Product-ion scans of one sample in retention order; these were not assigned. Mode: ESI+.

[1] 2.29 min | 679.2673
113.0359 2
244.1025 2
337.1031 46
338.1067 11
345.1368 2
365.0649 3
365.1358 100
366.1349 31
366.8876 2
367.1376 5
396.2267 2
485.0971 2
491.4713 2
547.7993 2
567.2833 3
677.1614 2

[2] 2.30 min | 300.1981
97.0894 5
99.0389 8
123.1072 8
131.1356 7
141.1321 10
143.0928 38
145.0468 7
156.1012 5
159.0641 8
160.9678 8
162.0749 10
166.0216 7
178.9989 8
180.0866 10
184.1402 6
193.0043 7
193.1046 9
193.1391 64
194.9465 7
201.0053 6
202.1063 23
216.1214 16
216.9785 5
217.7704 9
226.0213 7
238.9297 5
239.1324 5
245.1512 5
245.9124 6
250.1504 26
257.2464 7
262.9146 6
271.0428 7
272.1731 19
279.0511 9
300.1986 100

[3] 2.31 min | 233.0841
95.0848 43
105.0336 33
155.0443 28
160.9152 28
160.9895 44
172.9531 84
178.9984 84
190.0869 28
190.9626 36
197.0237 43
209.0692 100
209.9572 52
214.0228 36
215.0263 95
218.0653 38
227.0532 41
228.9411 26

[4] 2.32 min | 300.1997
82.0710 9
99.0475 9
105.0331 17
115.0310 10
123.1147 19
125.0882 7
131.0009 8
143.0957 19
145.0365 10
159.0693 16
188.0165 11
193.1068 6
193.1347 25
200.1441 14
202.1048 15
204.0527 9
206.1451 27
208.9804 6
212.9184 7
215.0248 8
217.0216 7
230.1376 6
232.0284 9
236.0023 9
239.1277 9
243.9597 7
250.1065 5
250.1573 40
257.2520 5
260.1077 7
263.2352 8
264.9555 12
267.0439 7
283.0275 8
295.8982 6
300.1985 100

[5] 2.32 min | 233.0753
105.0338 9
106.0364 2
119.0314 2
142.9509 3
144.9922 2
160.9890 2
163.0701 3
164.9975 3
179.0026 2
190.9618 2
197.0153 4
198.9322 3
203.8875 3
205.0364 2
209.0627 11
213.9948 3
215.0223 5
218.0736 4
233.0784 100

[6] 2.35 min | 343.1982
77.0403 2
105.0316 21
106.0331 8
117.0143 2
123.1148 9
143.0925 5
143.1775 3
145.0468 3
154.9413 2
158.9265 4
158.9618 5
163.0741 100
164.0759 12
168.9902 3
183.0093 2
184.1154 3
191.9866 2
192.0250 3
202.1082 7
209.1108 2
220.0938 2
234.8481 3
243.1449 14
245.0745 3
248.9384 3
264.9939 2
280.9779 3
282.9949 3
285.0595 3
324.8479 2
331.2267 4

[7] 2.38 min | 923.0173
167.9361 4
229.9206 9
245.9338 7
246.9132 4
247.9048 5
247.9323 9
248.9165 4
250.9116 11
256.9690 3
299.9268 11
317.9400 3
319.9358 9
320.9164 4
321.9312 15
339.9378 9
342.9162 4
361.1840 3
411.9402 6
433.9369 7
453.9470 14
456.9452 3
472.9440 4
543.9569 7
545.9586 4
563.9788 6
565.9557 15
566.9353 3
657.9666 5
675.9835 4
677.9714 31
678.9715 9
770.9886 4
789.9253 4
789.9924 47
790.9877 7
923.0137 100

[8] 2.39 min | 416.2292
82.0734 8
83.1038 10
101.0731 9
123.1150 8
124.0377 9
139.0712 8
159.0633 13
163.0790 6
176.0961 14
216.1227 54
260.9576 6
265.8860 7
274.1524 7
276.9273 7
287.9628 12
292.8433 7
294.0241 7
295.0865 5
298.0321 6
299.1184 8
308.8837 7
321.8102 5
332.2365 11
356.9073 7
366.8849 9
371.0410 7
380.9633 5
382.9865 7
389.0760 8
391.0446 6
400.0893 5
416.2247 100

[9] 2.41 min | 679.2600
79.8738 3
105.0316 3
160.9880 2
181.0233 2
195.0031 3
313.8291 2
328.1785 2
337.1041 36
338.1033 6
346.1857 2
365.1336 100
366.0784 2
366.1383 21
367.1376 7
375.9152 2
460.4615 2
485.1047 3
488.9754 2
544.9751 2

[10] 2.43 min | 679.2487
149.0563 3
300.1540 2
327.9792 2
337.1060 36
337.1624 2
338.1075 10
342.2120 3
364.7965 3
365.1344 100
366.1413 22
367.1376 2
496.1162 2
591.4290 3
597.4013 2

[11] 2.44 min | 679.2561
197.0138 3
337.1051 69
338.1107 15
339.1070 2
365.0772 7
365.1371 100
366.1323 22
367.1491 4
401.8908 3
406.0399 2
429.3537 2
475.3700 2
505.7514 3
508.8875 2
602.0834 2
611.6959 3

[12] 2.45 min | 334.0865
77.0322 3
105.0348 11
117.0061 2
123.1155 2
124.9922 2
138.0444 4
149.0591 100
150.0624 4
151.0640 2
160.9849 2
201.1693 4
206.1120 3
213.0384 3
215.0257 2
242.8640 3
246.9657 3
264.9718 3
279.8666 3
286.9030 2
309.0216 2
313.0570 4
314.9582 3

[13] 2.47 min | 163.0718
105.0331 60
105.1132 4
106.0371 6
116.9722 6
141.0238 7
163.0750 100

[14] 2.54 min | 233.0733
93.0697 27
95.0509 31
105.0293 30
115.9771 21
139.0749 54
149.0150 26
160.9931 25
163.0749 33
166.9488 22
179.0083 57
188.9408 47
190.9716 28
192.0199 20
192.9982 37
197.0137 96
209.0426 36
209.0650 59
215.0262 100
216.0290 28
221.9526 30

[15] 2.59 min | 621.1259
149.0598 8
170.0073 7
177.0133 7
216.0230 7
233.0891 10
246.9206 10
266.9241 9
267.9395 10
285.0148 6
287.0136 10
312.0168 6
333.0630 7
335.9882 6
337.1040 100
338.1054 23
343.0032 6
369.9286 10
373.0589 6
409.1424 8
416.8791 11
430.8598 9
448.0315 6
456.2675 8
475.9930 7
477.0090 10
477.1718 10
513.0980 7
533.9291 12
537.9285 10
558.0162 7
575.9052 8
586.9805 8
597.8110 7
598.9933 13
616.1283 12
618.8781 6

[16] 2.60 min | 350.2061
81.0713 26
96.0119 13
99.0421 14
100.0754 12
101.0616 14
123.1154 31
143.0884 19
145.0553 16
156.1004 27
159.0636 28
161.0268 15
162.0786 11
163.0722 23
167.0200 11
176.9400 15
184.1351 11
215.0218 11
216.1152 17
228.9057 28
243.1452 62
244.1498 11
250.1537 100
285.1797 14
286.0616 13
289.0517 11
305.0156 12
309.0120 14
309.0428 18
311.0806 17
313.6889 11
321.9001 10
325.2199 21
325.9129 12
334.3069 13
335.8691 12
348.1157 30

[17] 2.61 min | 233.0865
105.0324 56
118.9185 16
156.0072 30
163.0013 19
163.0719 19
178.9997 23
188.1452 19
189.0432 21
194.9677 19
197.0108 19
198.0179 22
209.0656 100
213.8864 31
215.0199 19
218.0705 24
218.1046 18

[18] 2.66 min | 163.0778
105.0335 20
139.9835 8
142.0481 8
145.1012 5
149.0604 6
163.0740 100

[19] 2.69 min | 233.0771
84.9597 2
88.0422 3
105.0163 3
105.0340 15
106.0402 3
123.1160 4
146.9940 4
160.9981 3
169.9867 2
181.0400 3
196.9945 3
200.1238 3
209.0637 3
212.0916 3
215.0214 15
233.0771 100

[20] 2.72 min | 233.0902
100.9886 30
105.0305 100
135.0061 31
146.9615 59
155.9655 24
160.9938 49
163.0358 30
178.9991 84
181.0333 28
182.9523 28
197.0096 97
211.9379 27
212.9168 31
214.9668 47
215.0212 49
217.1025 23
220.7972 35
228.9289 50
228.9771 62
231.0592 39

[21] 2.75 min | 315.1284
105.0332 13
149.0590 100
150.0623 11

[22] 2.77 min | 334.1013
77.0389 2
98.9964 4
105.0313 6
145.0170 3
149.0261 3
149.0586 100
150.0627 11
151.0876 3
176.9395 2
196.0206 3
215.0232 4
233.0719 2
243.9423 2
246.9908 2
247.0852 2
258.7834 6
264.8667 2
282.0875 4
295.0217 3
307.1389 3
334.0994 26

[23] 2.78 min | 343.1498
77.0375 3
78.0405 2
105.0333 22
106.0388 6
163.0748 100
164.0761 15
217.0270 2
231.9066 2
303.0133 2
316.9443 2
333.0688 4

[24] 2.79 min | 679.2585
150.0597 2
196.8815 3
243.0928 3
267.0632 3
269.9875 4
291.0958 2
337.1043 57
338.0353 2
338.1061 16
365.0275 2
365.1344 100
366.0960 3
366.1407 19
367.1428 10
375.9796 3
378.3005 2
382.9180 2
407.4054 3
468.0231 2
480.4477 3
482.2720 3
497.7345 2
506.5233 3
513.7217 2
522.7450 3
542.8724 2
577.0165 2
580.7571 2
597.9525 2
598.9471 2
613.2516 3
614.0022 2
637.5261 2
646.4452 2
665.4819 3

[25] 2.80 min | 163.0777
105.0331 40
106.0374 10
118.9959 4
122.0962 5
131.0497 6
139.9819 4
146.9912 7
163.0748 100

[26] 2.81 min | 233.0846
105.0327 100
135.1204 20
151.0715 21
156.0257 21
164.9283 23
167.0596 27
174.0538 32
178.9991 23
183.8649 33
186.9278 18
189.0409 36
193.9337 20
197.0065 34
209.0649 90
210.9441 24
218.0732 85
228.9498 24
230.0774 53

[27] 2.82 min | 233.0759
105.0327 20
124.1210 4
173.0538 3
179.0044 7
181.0430 2
187.7846 3
193.0773 4
197.0504 6
199.0635 4
202.1019 5
209.0634 11
210.9330 4
215.0195 8
217.0240 3
217.0993 3
218.0749 3
233.0784 100

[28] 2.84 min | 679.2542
149.0577 2
163.0718 3
337.0483 4
337.1029 63
338.1069 9
339.1067 3
365.1341 100
366.1377 32
426.7552 2
464.8290 3
497.9829 4
516.4595 2
631.9436 3
639.5952 2

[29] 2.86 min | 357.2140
81.0708 9
102.0904 7
105.0325 25
115.0383 8
120.0832 7
143.0992 11
145.0473 12
156.1017 9
159.0661 12
162.0772 7
163.0776 43
177.0528 10
179.0674 10
202.1068 18
202.9707 8
216.1240 43
217.1270 23
223.9792 7
243.0341 7
245.1102 7
245.9999 7
250.1548 100
294.9146 11
295.0020 8
301.0723 9
311.0369 7
313.0558 8
316.0958 8
319.9904 14
331.9232 11
334.8727 11
337.0797 10
355.2818 24
355.3317 16
355.4220 10
357.2151 77

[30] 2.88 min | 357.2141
84.0810 6
99.0760 4
105.0317 6
115.0697 5
123.1184 5
129.1267 6
140.1460 10
143.0951 19
149.0591 7
159.0654 21
161.9920 7
163.0226 5
163.0772 31
176.0880 8
182.9869 8
197.0182 5
202.1084 16
216.1174 15
227.1405 6
242.1308 6
245.1469 6
250.1507 100
257.1707 7
273.9054 5
295.0969 5
312.0070 5
318.9414 5
324.2214 5
328.1775 9
339.2278 6
342.9347 5
343.8925 7
348.4026 5
355.2507 7
355.2831 29
357.2180 56

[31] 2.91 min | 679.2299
269.2547 2
337.0676 3
337.1053 31
338.1086 4
365.1342 100
366.1376 14
451.0456 2
592.5294 2
626.9537 2

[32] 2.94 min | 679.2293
164.0381 3
196.0183 2
221.9913 4
243.1020 2
245.0338 2
299.8738 3
315.0293 2
316.0658 2
337.1030 48
338.0908 4
365.1364 100
365.1900 2
366.0248 2
366.1368 25
367.1378 3
367.1815 3
446.6989 2
454.9570 2
461.9783 3
465.0979 2
472.8375 3
538.7037 2
565.4817 3
605.9753 2
640.1583 2

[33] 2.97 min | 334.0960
85.1014 4
105.0365 11
148.8778 4
149.0096 4
149.0584 100
150.0618 20
154.9272 4
160.0693 6
178.9990 10
185.1169 4
191.1833 3
195.0155 4
209.1283 4
215.0495 6
243.8603 6
250.1557 3
255.0475 4
260.1980 4
261.0019 5
267.0532 5
271.8377 4
272.0897 5
275.0015 6
285.0708 9
287.6957 4
288.9567 4
295.8648 3
298.9520 4
304.1933 5
311.0115 5
312.8405 4
324.0332 5
331.9292 5
332.2123 4
334.0972 35

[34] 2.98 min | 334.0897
105.0327 22
148.8427 2
149.0168 3
149.0603 100
150.0614 19
160.9935 4
179.0017 3
197.0115 11
215.0150 4
240.8735 3
244.9110 3
285.0221 3
285.0756 3
295.0334 2
296.0386 3
301.0657 4
314.1205 2
322.3893 5
332.2262 2
334.0932 21

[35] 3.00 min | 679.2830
223.8955 2
295.1068 2
337.1060 56
338.1057 11
352.4214 2
365.1342 100
366.1396 23
366.4361 3
367.1375 4
451.2151 2
492.8924 2
499.9757 3
521.4796 2
524.5648 2
544.8560 3

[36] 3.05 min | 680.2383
202.0195 2
337.1035 50
338.1050 11
339.1136 2
365.1348 100
366.1409 16
367.1457 3
405.0222 2
414.4708 2
460.3593 2
485.9782 4
532.9814 2
547.9755 2
552.4833 3
637.5534 3

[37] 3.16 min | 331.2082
105.0310 2
123.1306 2
149.0590 100
150.0627 7
167.0262 2
188.9334 2
282.0911 4
286.0251 2
315.1258 3
329.1991 4
331.2100 44

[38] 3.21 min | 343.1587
83.0811 3
87.0446 4
105.0343 43
106.0335 5
109.1267 4
149.0596 5
160.9892 3
162.8997 2
163.0744 100
164.0557 2
164.0787 12
165.0793 3
167.9421 3
194.9488 2
215.0289 3
225.1277 2
228.1223 2
229.0858 3
238.9245 4
238.9739 3
247.0858 2
267.0117 3
277.9637 4
278.9080 3
286.9329 3
310.9635 2
324.0459 2
330.0892 4
341.2679 4
341.3680 2

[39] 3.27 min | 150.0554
97.9873 10
105.0347 100
106.0369 11
123.1150 7
131.9318 8
146.0292 15

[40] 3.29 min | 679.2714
337.1046 61
338.0062 2
338.1086 20
339.1127 6
365.1366 100
366.1397 22
367.1315 2
407.0525 3
485.0615 2
568.1022 3
586.1846 2

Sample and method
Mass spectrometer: maXis
Run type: blank
Title: Danone fermentation study
Keywords: fecal, fermentation, fermented foods
